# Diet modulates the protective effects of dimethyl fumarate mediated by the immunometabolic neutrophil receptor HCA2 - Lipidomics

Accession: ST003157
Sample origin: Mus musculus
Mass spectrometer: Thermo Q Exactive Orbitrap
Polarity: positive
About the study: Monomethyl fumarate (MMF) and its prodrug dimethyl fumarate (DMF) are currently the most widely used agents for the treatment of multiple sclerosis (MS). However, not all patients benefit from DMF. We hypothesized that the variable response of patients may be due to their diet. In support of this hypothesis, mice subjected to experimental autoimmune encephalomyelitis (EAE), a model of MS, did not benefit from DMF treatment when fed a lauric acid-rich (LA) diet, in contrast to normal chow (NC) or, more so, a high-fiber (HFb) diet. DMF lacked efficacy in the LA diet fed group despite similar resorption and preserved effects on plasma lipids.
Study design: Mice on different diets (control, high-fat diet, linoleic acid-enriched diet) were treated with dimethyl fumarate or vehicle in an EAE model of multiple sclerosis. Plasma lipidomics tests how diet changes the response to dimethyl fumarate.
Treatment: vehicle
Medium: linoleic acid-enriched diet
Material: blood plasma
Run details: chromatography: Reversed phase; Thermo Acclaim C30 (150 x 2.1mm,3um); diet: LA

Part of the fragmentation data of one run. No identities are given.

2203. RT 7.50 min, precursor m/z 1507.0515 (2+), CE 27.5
569.4541 100
752.5206 96
693.4491 66
593.4597 59
753.5317 52
570.4631 45
594.4609 37
776.5309 36
619.4702 31
547.4755 29

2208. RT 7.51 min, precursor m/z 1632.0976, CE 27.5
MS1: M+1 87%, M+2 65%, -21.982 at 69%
669.4896 100
619.4732 82
146.9819 50
569.4540 42
802.5383 30
739.9434 22
537.8444 21
619.9495 21
582.3630 21
353.6112 19

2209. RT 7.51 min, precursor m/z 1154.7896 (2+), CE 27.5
569.4589 100
752.5189 81
693.4489 68
593.4594 62
547.4773 58
651.7946 57
626.1459 53
372.0042 52
610.9269 51
421.2901 50

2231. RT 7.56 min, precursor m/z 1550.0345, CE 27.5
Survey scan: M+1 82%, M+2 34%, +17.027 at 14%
569.4598 100
146.9824 69
693.4529 62
752.5272 54
1453.6230 21
1405.9906 21
808.6228 21
1391.2377 21
551.5850 19
672.7024 17

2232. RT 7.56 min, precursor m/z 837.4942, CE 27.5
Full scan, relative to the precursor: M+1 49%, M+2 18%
146.9819 100
569.4575 56
693.4468 47
91.9492 35
752.5204 32
86.0968 31
547.4732 23
815.8713 15
443.8814 13
376.9224 13

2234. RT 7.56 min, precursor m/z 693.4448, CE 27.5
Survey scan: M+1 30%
184.0741 100
146.9824 56
91.9530 27
569.4532 20
185.0772 15
547.4752 14
586.1359 8
596.1895 7
237.1238 7
332.9528 7

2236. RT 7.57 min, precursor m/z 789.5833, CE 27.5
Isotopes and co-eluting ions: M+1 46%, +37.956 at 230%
184.0744 100
91.9493 52
344.7604 24
239.2870 21
310.9795 21
398.3678 21
394.4216 20
201.0522 19
308.8466 19
75.9152 18

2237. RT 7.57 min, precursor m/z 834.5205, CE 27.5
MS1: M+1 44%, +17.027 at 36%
184.0739 100
146.9821 39
569.4589 38
91.9512 28
86.0968 20
186.0792 19
185.0774 15
693.4484 12
547.4696 9
348.7459 8

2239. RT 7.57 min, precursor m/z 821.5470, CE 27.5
146.9822 100
570.4592 78
86.0968 39
694.4530 36
753.5273 32
548.4775 26
569.4538 15
91.9502 10
638.4854 8
547.4730 6

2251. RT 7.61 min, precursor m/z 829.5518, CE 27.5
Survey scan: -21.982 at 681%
146.9822 100
646.4900 69
184.0739 68
86.0967 38
91.9518 19
645.4833 9
770.4772 7
147.9855 7
624.5076 6
81.0701 4

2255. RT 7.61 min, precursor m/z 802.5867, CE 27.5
619.4716 100
146.9822 86
184.0739 56
86.0966 45
311.2596 11
597.4918 10
743.4613 9
489.2390 5
91.9492 4
81.0702 3

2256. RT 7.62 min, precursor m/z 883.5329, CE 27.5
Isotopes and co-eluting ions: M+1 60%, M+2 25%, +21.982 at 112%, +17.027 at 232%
184.0744 100
91.9497 58
91.9559 24
185.0767 23
313.2739 16
309.2785 16
542.4137 15
186.0785 14
234.8737 14
413.8596 14

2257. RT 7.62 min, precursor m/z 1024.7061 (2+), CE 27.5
309.2798 100
752.5236 37
693.4442 18
1543.5076 14
569.4554 12
743.1353 11
570.8767 10
612.9789 10
984.3265 10
487.1413 10

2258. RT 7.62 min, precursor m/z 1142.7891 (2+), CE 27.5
752.5219 100
569.4598 91
619.4741 89
778.5426 56
993.1917 44
1269.8629 43
693.4430 42
1089.0245 41
1695.6658 38
514.5377 36

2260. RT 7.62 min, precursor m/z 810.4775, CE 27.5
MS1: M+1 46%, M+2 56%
184.0739 100
185.0776 22
86.0966 11
186.0787 9
146.9821 9
91.9491 7
569.4518 7
91.9550 6
187.0829 4
693.4429 4

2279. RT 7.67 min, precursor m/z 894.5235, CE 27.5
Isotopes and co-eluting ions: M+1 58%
643.4725 100
91.9538 72
146.9823 69
86.0967 62
607.5862 25
410.9751 24
384.1641 24
394.2098 24
494.1746 24

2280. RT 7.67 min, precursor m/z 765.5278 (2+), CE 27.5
184.0741 100
582.4591 35
146.9830 28
185.5620 18
1277.9253 17
399.8343 17
197.2721 16
366.3207 16
218.2587 16
196.5028 15

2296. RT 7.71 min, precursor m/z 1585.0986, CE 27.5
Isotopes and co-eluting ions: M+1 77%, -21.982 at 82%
645.4878 100
146.9822 75
595.4718 65
646.4893 60
596.4743 37
769.4799 34
719.4641 32
770.4803 24
778.5388 23
828.5515 22

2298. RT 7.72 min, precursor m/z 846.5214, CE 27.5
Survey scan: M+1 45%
146.9823 100
595.4722 85
86.0967 37
719.4644 33
573.4904 27
778.5389 25
91.9536 12
184.0742 5
91.9475 3
95.0861 3

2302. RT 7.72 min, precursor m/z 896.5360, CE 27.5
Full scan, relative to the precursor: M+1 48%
645.4880 100
146.9823 56
769.4821 27
86.0968 27
828.5583 15
91.9498 11
623.5058 8
337.2751 5
489.2372 3
465.2400 3

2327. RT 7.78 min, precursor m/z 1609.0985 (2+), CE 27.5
645.4885 100
619.4731 56
828.5538 48
769.4840 40
646.4957 31
620.4725 27
778.5406 26
743.4688 25
595.4691 22
802.5424 17

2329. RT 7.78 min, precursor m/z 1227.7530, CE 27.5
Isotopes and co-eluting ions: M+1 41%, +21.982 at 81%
264.2692 100
204.0868 49
91.9528 35
186.0777 33
520.5073 21
146.9822 21
645.4785 16
337.3351 12
477.3397 12
86.0968 12

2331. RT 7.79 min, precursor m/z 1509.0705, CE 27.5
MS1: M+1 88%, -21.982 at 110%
146.9823 100
595.4717 71
570.4590 40
694.4418 39
265.4234 32
184.0738 31
111.0888 26
362.8402 25
391.3797 25
185.4174 25

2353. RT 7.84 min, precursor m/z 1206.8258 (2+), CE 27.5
645.4891 100
595.4725 41
828.5549 38
769.4847 30
719.4681 27
646.4941 26
829.5651 15
778.5346 14
1761.9244 12
358.5934 10

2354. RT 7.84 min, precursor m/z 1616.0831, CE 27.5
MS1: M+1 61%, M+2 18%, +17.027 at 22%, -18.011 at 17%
184.0740 100
756.5695 12
185.0770 6
306.9604 6
415.3413 5
376.0931 5
368.9403 5
261.6685 5
275.9267 5
329.2168 4

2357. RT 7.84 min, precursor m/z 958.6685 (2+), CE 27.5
309.2800 100
310.2844 24
133.0864 17
249.2391 6
478.0602 6
473.1892 5
310.3193 5
245.6882 4
245.7798 4
167.1595 4

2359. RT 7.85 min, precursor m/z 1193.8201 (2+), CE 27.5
645.4919 100
619.4747 79
595.4739 56
778.5491 46
719.4655 44
769.4785 38
743.4733 35
646.4933 32
828.5568 27
620.4777 24

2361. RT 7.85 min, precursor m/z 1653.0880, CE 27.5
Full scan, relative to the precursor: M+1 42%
646.4916 100
1133.7427 98
661.8713 91
596.4748 83
226.6071 70
146.9814 70
184.0738 60
199.9282 57
193.6829 55
164.0031 51

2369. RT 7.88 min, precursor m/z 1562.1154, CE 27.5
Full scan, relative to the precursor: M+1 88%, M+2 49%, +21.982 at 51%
184.0741 100
645.4877 17
146.9818 5
828.5583 4
124.9998 3
769.4783 3
1394.9691 3
444.5833 2
1114.9323 2
1223.2561 2

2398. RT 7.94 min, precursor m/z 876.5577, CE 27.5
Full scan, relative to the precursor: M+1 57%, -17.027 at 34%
91.9516 100
779.3083 40
703.0732 39
427.7942 32
475.0913 31
104.0724 29

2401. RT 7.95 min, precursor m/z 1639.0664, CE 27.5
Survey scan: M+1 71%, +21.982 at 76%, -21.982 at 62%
184.0739 100
146.9820 9
595.4754 7
596.4756 6
1187.4655 6
253.7576 4
269.6967 4
303.7970 4
124.9995 3
148.3328 3

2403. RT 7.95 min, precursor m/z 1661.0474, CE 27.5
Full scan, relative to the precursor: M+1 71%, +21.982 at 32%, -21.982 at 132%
146.9815 100
619.4739 98
621.4904 86
595.4705 55
804.5457 48
1609.2794 43
743.4754 39
713.5630 36
364.9171 31
167.8057 20

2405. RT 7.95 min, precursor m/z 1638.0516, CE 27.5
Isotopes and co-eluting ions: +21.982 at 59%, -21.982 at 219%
184.0742 100
146.9819 30
621.4898 25
595.4736 20
596.4741 18
719.4684 16
1300.5291 12
667.9875 11
262.6724 7
238.0914 6

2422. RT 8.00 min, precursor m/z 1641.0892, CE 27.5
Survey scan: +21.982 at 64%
184.0741 100
125.0003 3
146.9823 3
1555.0940 2
737.9850 2
621.4934 2
782.5848 2
557.8352 2
410.1709 1
333.5775 1

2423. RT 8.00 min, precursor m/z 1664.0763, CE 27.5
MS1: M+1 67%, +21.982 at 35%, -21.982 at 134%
621.4871 100
146.9822 70
184.0738 56
622.4920 53
745.4855 35
599.5108 26
804.5565 24
805.5615 17
600.5101 16
746.4905 14

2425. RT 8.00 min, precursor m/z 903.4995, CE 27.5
286.9915 100
903.4941 17
91.9539 16
91.9476 7
305.0033 6
167.1633 4
120.9432 4
358.3202 4
88.8974 4
626.1890 4

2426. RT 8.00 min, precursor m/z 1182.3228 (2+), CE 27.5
621.4872 100
804.5516 53
595.4713 52
745.4774 40
778.5513 30
719.4634 21
599.5071 19
1624.0212 16
1190.1266 15
993.3228 15

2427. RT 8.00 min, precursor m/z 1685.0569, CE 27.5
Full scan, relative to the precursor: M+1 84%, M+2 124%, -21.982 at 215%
621.4885 100
146.9818 52
745.4858 39
1128.9159 16
622.4900 15
573.4905 15
184.0733 13
210.0757 13
343.0421 13
386.0938 12

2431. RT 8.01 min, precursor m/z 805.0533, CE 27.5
146.9823 100
621.4883 41
86.0967 33
184.0741 17
599.5059 14
622.4915 10
95.0861 5
745.4776 5
91.9527 5
465.2371 4

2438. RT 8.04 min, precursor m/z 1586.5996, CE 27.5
621.4878 100
745.4805 42
146.9823 38
804.5551 31
599.5061 19
184.0741 14
622.4902 7
198.0896 6
465.2400 3
805.5604 3

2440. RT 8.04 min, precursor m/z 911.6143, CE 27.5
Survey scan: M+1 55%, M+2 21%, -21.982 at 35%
911.6180 100
91.9499 6
184.0747 2
851.3805 2
645.6810 2
888.6253 2
787.4019 2
385.9426 2
137.9170 2
141.0849 2

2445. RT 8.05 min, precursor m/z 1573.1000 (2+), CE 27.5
621.4922 100
804.5576 59
607.4766 55
622.4937 45
805.5605 43
1791.9385 39
1776.2864 39
608.4719 36
745.4782 34
732.4676 31

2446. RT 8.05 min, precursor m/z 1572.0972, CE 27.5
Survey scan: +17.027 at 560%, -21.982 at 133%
621.4905 100
607.4741 81
146.9819 53
184.0735 46
731.4677 34
1397.3507 31
790.5358 31
745.4767 26
591.5742 24
649.9894 23

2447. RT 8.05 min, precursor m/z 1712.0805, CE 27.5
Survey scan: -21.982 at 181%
146.9821 100
621.4883 83
622.4942 69
184.0741 60
645.4843 51
804.5521 35
600.5125 26
492.4150 26
509.0352 25
616.9543 22

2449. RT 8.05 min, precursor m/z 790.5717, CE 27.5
607.4722 100
184.0740 99
146.9823 90
86.0968 46
91.9513 16
585.4888 11
299.2594 11
731.4608 10
489.2391 4
95.0860 4

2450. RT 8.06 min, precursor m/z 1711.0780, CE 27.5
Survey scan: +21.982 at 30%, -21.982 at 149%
621.4877 100
146.9822 52
745.4786 39
804.5534 29
599.5121 27
507.6190 25
563.3774 23
1022.9222 23
507.5527 22
585.9895 22

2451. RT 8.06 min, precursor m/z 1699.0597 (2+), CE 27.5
804.5573 100
745.4842 94
621.4856 94
1788.0712 54
845.0306 48
706.1917 44
938.9339 41
942.9044 40
546.8893 33
270.3152 24

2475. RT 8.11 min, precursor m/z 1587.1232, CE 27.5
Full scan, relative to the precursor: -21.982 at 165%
184.0739 100
622.4919 16
621.4872 13
146.9819 12
745.4847 7
805.5464 6
600.5082 5
1023.9483 4
466.4492 3
213.1624 2

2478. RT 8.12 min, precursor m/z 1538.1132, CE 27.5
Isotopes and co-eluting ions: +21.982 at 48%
184.0740 100
1283.1014 3
259.9909 3
762.3788 2
130.9926 2
469.5125 2
573.7394 2
250.2607 2
360.3228 2
125.0004 2

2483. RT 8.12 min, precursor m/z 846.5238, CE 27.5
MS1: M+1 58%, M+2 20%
146.9825 100
595.4714 86
719.4636 41
86.0969 37
778.5318 29
573.4877 27
91.9540 21
184.0750 13
663.4974 12
748.3245 7

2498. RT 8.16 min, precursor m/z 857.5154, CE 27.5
184.0741 100
185.0777 11
283.0199 6
86.0967 5
125.0001 2
575.5040 1
60.0813 1

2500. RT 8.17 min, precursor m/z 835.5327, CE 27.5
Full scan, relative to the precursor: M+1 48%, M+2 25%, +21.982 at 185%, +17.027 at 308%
184.0741 100
185.0777 24
186.0786 18
91.9523 9
86.0970 5
575.5009 4
187.0825 3
146.9832 2
313.2744 2
274.0325 2

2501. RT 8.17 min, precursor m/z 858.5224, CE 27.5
184.0741 100
185.0777 20
283.0196 9
186.0786 8
86.0967 6
91.9522 2
607.4703 2
125.0002 2
284.0240 1
146.9821 1

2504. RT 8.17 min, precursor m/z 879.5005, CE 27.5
696.5068 100
286.9914 63
146.9823 58
86.0968 33
879.4985 15
695.4994 9
820.4998 8
91.9485 7
91.9545 5
461.2067 4

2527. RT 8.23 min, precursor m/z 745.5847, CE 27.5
184.0742 100
185.0776 13
86.0967 4
125.0004 1

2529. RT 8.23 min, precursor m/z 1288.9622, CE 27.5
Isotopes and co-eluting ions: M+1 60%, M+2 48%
621.4833 100
146.9826 79
91.9491 67
1269.7399 34
209.7682 28
158.8810 27
293.2747 25

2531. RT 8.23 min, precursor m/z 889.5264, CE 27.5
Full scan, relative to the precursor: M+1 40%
146.9824 100
621.4847 97
91.9529 94
86.0967 57
745.4776 33
560.7713 24
856.9885 24
78.9753 18

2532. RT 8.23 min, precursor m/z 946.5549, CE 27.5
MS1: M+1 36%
695.5084 100
91.9506 63
146.9823 47
819.4965 26
86.0968 25
344.2088 16
443.2547 16
589.3827 14

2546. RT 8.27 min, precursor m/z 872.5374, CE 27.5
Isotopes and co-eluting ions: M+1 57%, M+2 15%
621.4880 100
146.9823 98
86.0968 41
745.4805 32
599.5058 19
804.5574 19
91.9514 9
69.0539 5
309.2800 3
95.0861 3

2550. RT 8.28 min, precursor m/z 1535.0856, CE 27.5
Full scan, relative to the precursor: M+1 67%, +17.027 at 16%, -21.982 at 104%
595.4731 100
146.9824 66
596.4755 52
719.4594 36
779.5371 25
778.5331 24
720.4650 21
573.4870 18
872.4882 12
742.1741 12

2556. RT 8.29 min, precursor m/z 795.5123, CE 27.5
184.0741 100
185.0776 12
86.0967 4
162.9563 2
125.0002 2
91.9505 1
60.0812 1

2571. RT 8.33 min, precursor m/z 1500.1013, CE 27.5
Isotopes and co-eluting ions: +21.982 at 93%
184.0739 100
1193.7474 5
185.0788 5
595.4685 3
826.9086 3
271.1950 3
618.3698 3
267.6623 3
147.7162 2

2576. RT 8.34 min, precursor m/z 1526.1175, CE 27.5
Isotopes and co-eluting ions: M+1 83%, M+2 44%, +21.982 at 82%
184.0741 100
125.0007 5
950.9048 5
270.4773 5
171.3023 4
116.6979 4
114.1724 3

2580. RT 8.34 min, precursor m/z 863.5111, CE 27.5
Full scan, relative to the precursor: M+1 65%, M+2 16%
595.4716 100
91.9537 58
146.9828 53
622.4858 37
719.4593 34
91.9476 32
86.0968 27
778.5289 26
697.8054 21
289.0664 17

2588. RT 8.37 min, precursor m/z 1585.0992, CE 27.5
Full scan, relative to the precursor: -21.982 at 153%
645.4881 100
595.4726 74
646.4911 63
146.9823 63
596.4769 40
769.4788 28
719.4667 25
770.4802 24
720.4728 19
778.5476 17

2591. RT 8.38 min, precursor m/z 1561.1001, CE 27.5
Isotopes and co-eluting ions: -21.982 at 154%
184.0739 100
146.9817 40
596.4756 30
621.4907 29
645.4911 23
595.4738 21
622.4932 20
745.4799 20
778.5354 17
804.5608 17

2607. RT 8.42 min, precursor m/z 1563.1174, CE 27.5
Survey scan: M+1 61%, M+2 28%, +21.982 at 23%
184.0740 100
185.0775 5
125.0002 3
198.0895 2
806.5734 1
756.5604 1
757.5665 1

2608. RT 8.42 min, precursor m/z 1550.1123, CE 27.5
184.0739 100
124.9996 3
806.5797 3
744.5534 2
1542.5265 2
198.0894 1
542.4888 1
1132.9077 1
905.6018 1
327.1549 1

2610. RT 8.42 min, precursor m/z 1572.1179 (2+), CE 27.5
645.4875 100
769.4790 63
828.5545 63
666.4857 54
542.4940 38
646.4893 25
725.5594 25
806.5652 25
829.5583 20
770.4880 15

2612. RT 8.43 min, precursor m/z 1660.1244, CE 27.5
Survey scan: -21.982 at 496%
671.5040 100
645.4873 98
146.9818 35
769.4850 33
795.5007 31
184.0733 22
930.6701 18
854.5793 17
649.5430 17
1294.2046 17

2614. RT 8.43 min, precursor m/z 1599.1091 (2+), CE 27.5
645.4874 100
828.5521 90
769.4803 86
666.4903 63
646.4915 49
542.4956 44
770.4881 35
829.5507 31
725.5630 30
595.4737 27

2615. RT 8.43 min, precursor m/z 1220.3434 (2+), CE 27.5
645.4869 100
184.0737 88
769.4839 56
828.5510 33
646.4980 29
770.4855 28
1752.1119 21
1765.9861 19
581.7604 17
560.7731 16

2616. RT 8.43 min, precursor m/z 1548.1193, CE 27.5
184.0741 100
645.4924 12
542.4946 10
1360.0797 9
666.4939 8
900.1018 8
647.4933 7
652.3358 6
471.4182 6
536.0597 6

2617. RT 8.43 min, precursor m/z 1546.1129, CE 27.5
184.0740 100
542.4919 10
778.7364 9
666.4842 9
350.5354 7
311.8393 7
270.0403 7
146.9819 6
195.1001 6
125.0003 5

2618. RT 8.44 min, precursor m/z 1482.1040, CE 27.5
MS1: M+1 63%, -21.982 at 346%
542.4908 100
667.4883 76
543.4954 61
666.4794 57
184.0737 41
146.9827 35
595.4669 26
544.4959 24
800.5240 22
1137.2308 19

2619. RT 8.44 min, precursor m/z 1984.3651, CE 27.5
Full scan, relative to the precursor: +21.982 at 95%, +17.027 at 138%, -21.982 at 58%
184.0740 100
198.0897 10
478.3317 9
550.3346 9
1463.3401 7
666.4844 7
690.0186 7
645.4802 7
1351.5005 6
966.6055 6

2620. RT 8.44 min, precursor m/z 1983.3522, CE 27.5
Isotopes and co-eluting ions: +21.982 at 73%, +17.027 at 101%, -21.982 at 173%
184.0738 100
666.4923 19
550.3328 14
645.4909 12
478.3298 12
672.8251 10
198.0896 10
542.4962 10
374.9892 10
655.1741 9

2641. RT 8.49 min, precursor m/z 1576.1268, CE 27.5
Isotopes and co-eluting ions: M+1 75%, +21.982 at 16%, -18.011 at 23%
184.0740 100
124.9998 3
1465.2192 2
198.0899 2
806.5788 2
770.5767 2
352.5120 2
216.1127 1
249.2851 1
146.9819 1

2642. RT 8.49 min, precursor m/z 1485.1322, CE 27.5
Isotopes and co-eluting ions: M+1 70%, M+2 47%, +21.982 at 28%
184.0740 100
125.0001 3
104.1076 2
571.3160 2
736.5176 1
622.0460 1
225.1243 1
401.9080 1
385.3257 1

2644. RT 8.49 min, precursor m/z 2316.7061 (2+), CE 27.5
806.5705 100
807.5765 76
666.4885 51
828.5635 42
725.5592 36
542.4943 32
645.4960 32
726.5601 29
4376.7451 26
667.4874 26

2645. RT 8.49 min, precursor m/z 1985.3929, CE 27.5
645.4861 100
184.0740 80
769.4852 61
542.4943 47
666.4851 35
828.5592 30
146.9821 21
623.5086 19
1818.7401 12
1770.1736 12

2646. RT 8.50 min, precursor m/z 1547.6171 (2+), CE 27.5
769.4794 100
666.4915 88
645.4869 82
646.4865 75
682.4609 66
856.8432 50
898.0275 49
542.5000 48
327.7147 37
232.4358 35

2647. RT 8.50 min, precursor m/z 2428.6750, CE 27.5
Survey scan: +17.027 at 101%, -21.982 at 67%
645.4907 100
769.4858 65
184.0735 63
646.4943 50
828.5522 49
770.4941 37
590.1445 33
671.5018 29
393.9180 24
308.6519 23

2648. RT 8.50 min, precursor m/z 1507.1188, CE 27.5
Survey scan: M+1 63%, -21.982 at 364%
542.4896 100
184.0737 55
666.4846 55
725.5601 53
146.9817 38
621.4921 29
932.0906 28
229.5603 27
667.7803 27
1156.6794 27

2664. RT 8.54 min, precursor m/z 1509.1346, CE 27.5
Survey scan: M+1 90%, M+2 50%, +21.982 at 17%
184.0740 100
185.0774 5
125.0002 4
104.1075 1
198.0903 1

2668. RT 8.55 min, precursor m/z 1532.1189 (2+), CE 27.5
666.4850 100
542.4921 78
645.4880 61
667.4893 57
725.5586 51
769.4799 36
726.5621 35
646.4905 35
543.4958 33
828.5532 33

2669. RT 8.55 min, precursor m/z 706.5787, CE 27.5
184.0741 100
86.0967 3

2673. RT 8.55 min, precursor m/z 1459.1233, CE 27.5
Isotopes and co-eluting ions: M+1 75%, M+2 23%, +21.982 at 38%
184.0739 100
1170.5302 3
262.9952 3
1141.0944 3
434.8487 2
125.0003 2
813.1922 2
404.2472 2
316.9043 2
380.0352 2

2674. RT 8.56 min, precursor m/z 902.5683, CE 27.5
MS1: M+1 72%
91.9546 100
91.9480 94
589.2433 28
133.0856 24

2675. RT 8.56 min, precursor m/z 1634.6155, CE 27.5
645.4875 100
769.4819 36
146.9823 19
828.5532 18
623.5063 10
646.4899 8
184.0737 7
198.0897 4
770.4860 3
513.2418 3

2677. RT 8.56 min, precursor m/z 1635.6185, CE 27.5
645.4881 100
646.4912 78
146.9823 30
769.4806 29
770.4838 28
828.5548 16
184.0739 16
829.5611 15
623.5042 12
624.5093 10

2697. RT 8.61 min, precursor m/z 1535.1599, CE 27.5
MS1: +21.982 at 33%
184.0740 100
146.9822 8
645.4879 6
646.4901 5
125.0004 3
545.4558 3
669.4512 2
198.0900 2
728.5247 2
770.4835 2

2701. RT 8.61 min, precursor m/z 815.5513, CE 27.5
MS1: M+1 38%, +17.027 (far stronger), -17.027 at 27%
184.0739 100
91.9484 60
91.9548 56
739.8063 21
155.9306 19
78.0102 17
416.0898 16

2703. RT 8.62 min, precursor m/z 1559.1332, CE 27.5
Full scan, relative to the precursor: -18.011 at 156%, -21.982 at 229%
542.4930 100
671.5045 68
666.4931 54
146.9823 53
543.4978 52
184.0737 40
667.4890 38
672.5071 37
645.4896 28
668.4946 23

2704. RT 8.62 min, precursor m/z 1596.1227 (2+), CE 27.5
645.4891 100
666.4865 59
828.5519 47
725.5615 43
769.4818 42
542.4955 41
671.5040 32
795.5010 29
672.5091 28
854.5668 28

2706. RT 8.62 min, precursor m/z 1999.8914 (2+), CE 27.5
645.4879 100
828.5529 89
769.4849 76
666.4896 62
671.5059 45
646.4942 39
854.5698 33
725.5605 31
855.5710 28
795.5005 26

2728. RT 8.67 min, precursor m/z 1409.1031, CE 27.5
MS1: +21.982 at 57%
184.0740 100
706.5381 4
125.0012 2
565.2096 2
1134.9203 2
531.5487 2
1042.6277 2
1390.8083 2
247.0854 2
322.1929 2

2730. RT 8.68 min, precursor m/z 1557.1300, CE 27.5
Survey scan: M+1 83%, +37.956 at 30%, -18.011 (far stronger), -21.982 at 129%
184.0740 100
666.4891 65
542.4946 64
671.5048 55
146.9818 30
795.4944 21
571.4775 17
797.1495 14
1342.8833 14
725.5581 13

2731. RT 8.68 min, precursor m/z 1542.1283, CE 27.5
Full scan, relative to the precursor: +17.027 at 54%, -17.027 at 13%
184.0740 100
185.0777 17
577.5608 7
701.5550 6
146.9821 6
125.0002 5
186.0790 5
621.4818 3
754.5373 2
187.0807 2

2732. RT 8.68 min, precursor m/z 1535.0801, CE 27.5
184.0740 100
146.9823 19
645.4882 13
646.4923 9
545.4544 6
728.5165 5
669.4464 4
770.4782 4
523.4712 4
828.5488 3
